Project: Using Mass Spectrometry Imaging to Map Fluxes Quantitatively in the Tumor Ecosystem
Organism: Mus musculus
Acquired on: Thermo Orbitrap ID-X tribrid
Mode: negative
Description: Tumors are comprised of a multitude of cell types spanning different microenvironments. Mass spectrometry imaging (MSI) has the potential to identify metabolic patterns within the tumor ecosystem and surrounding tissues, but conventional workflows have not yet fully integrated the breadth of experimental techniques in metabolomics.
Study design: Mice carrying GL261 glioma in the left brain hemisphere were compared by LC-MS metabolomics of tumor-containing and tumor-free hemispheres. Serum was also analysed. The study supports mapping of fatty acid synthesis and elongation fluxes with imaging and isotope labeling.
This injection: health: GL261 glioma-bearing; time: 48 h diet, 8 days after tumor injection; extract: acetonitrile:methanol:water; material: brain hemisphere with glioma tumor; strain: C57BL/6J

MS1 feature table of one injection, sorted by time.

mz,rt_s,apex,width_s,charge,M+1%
93.000,670,4.5e3,16,-,-
102.056,670,3.5e3,18,-,-
113.036,670,1.7e3,26,-,-
130.051,670,1.6e3,31,-,-
105.936,672,8.0e3,82,-,-
99.020,672,4.2e3,49,-,-
96.960,672,3.8e3,22,-,-
85.030,672,3.6e3,22,-,-
80.965,672,3.3e3,28,-,-
154.947,672,2.6e3,18,-,-
133.014,674,8.6e3,45,-,-
87.009,674,6.5e3,110,-,-
83.025,674,6.2e3,14,-,-
134.047,674,5.3e3,8,-,-
178.051,674,3.9e3,16,-,-
74.025,674,3.3e3,22,-,-
87.045,674,2.2e3,20,-,-
77.970,674,1.8e3,39,-,-
102.020,674,1.5e3,12,-,-
96.985,674,1.5e3,14,-,-
176.961,676,8.7e3,28,-,-
138.935,676,5.9e3,14,-,-
608.883,676,4.3e3,49,-,-
148.040,676,3.6e3,47,-,-
121.029,676,3.2e3,26,-,-
90.028,676,2.8e3,29,-,-
93.009,676,2.5e3,14,-,-
117.019,676,2.1e3,16,-,-
746.815,676,1.7e3,22,-,-
123.902,678,9.5e3,67,-,-
87.003,678,3.1e3,75,-,-
746.811,678,2.5e3,33,-,-
111.020,678,2.0e3,18,-,-
194.906,680,1.5e4,28,-,-
94.990,680,6.8e3,16,-,-
724.830,680,4.1e3,20,-,-
116.927,680,3.2e3,31,-,-
272.883,680,1.9e3,12,-,-
114.056,680,1.7e3,43,-,-
92.025,682,3.7e3,16,-,-
116.035,682,2.4e3,37,-,-
149.047,682,2.0e3,47,-,-
179.056,682,2.0e3,8,-,-
394.872,682,1.9e3,92,-,-
87.045,682,1.7e3,12,-,-
96.009,682,1.6e3,35,-,-
173.104,683,4.7e3,8,-,-
116.072,683,2.1e3,49,-,-
138.935,687,5.2e3,49,-,-
92.022,689,9.0e3,102,1,11
173.104,689,7.5e3,10,-,-
93.019,689,4.9e3,33,-,-
157.949,689,4.1e3,16,-,-
75.962,689,3.9e3,20,-,-
131.082,689,3.4e3,12,-,-
135.045,689,2.4e3,45,-,-
129.019,689,1.8e3,20,-,-
96.985,689,1.7e3,8,-,-
110.025,689,1.6e3,18,-,-
166.054,691,7.1e3,47,-,-
158.950,691,5.1e3,33,-,-
94.979,691,4.5e3,10,-,-
91.040,691,4.2e3,10,-,-
93.009,691,2.9e3,10,-,-
114.020,691,1.7e3,114,-,-
143.108,691,1.6e3,20,-,-
85.029,693,3.8e3,8,-,-
179.056,695,2.7e3,12,-,-
129.056,695,2.1e3,61,-,-
568.841,695,1.8e3,26,-,-
74.025,697,2.9e3,22,-,-
648.823,697,1.4e3,22,-,-
194.906,699,1.3e4,6,-,-
176.961,699,8.3e3,22,-,-
157.949,699,4.5e3,41,-,-
99.926,699,4.3e3,8,-,-
154.947,699,4.0e3,20,-,-
75.009,699,3.4e3,51,-,-
172.958,699,3.1e3,59,-,-
149.047,699,1.6e3,20,-,-
75.962,701,3.9e3,18,-,-
102.056,701,3.4e3,35,-,-
111.009,701,2.0e3,47,-,-
96.970,703,3.7e3,39,-,-
96.960,705,2.5e3,53,-,-
94.993,705,2.3e3,8,-,-
113.036,705,1.6e3,45,-,-
94.980,707,2.0e4,6,-,-
77.970,707,1.6e3,10,-,-
130.051,709,1.7e3,57,-,-
125.036,709,1.5e3,92,-,-
99.926,711,2.0e4,8,-,-
117.929,711,8.0e3,8,-,-
154.947,711,5.9e3,6,-,-
87.009,711,5.6e3,10,-,-
157.123,711,5.1e3,14,-,-
195.906,711,4.6e3,14,-,-
114.934,711,2.6e3,16,-,-
98.025,713,4.8e3,33,-,-
121.029,713,3.2e3,47,-,-
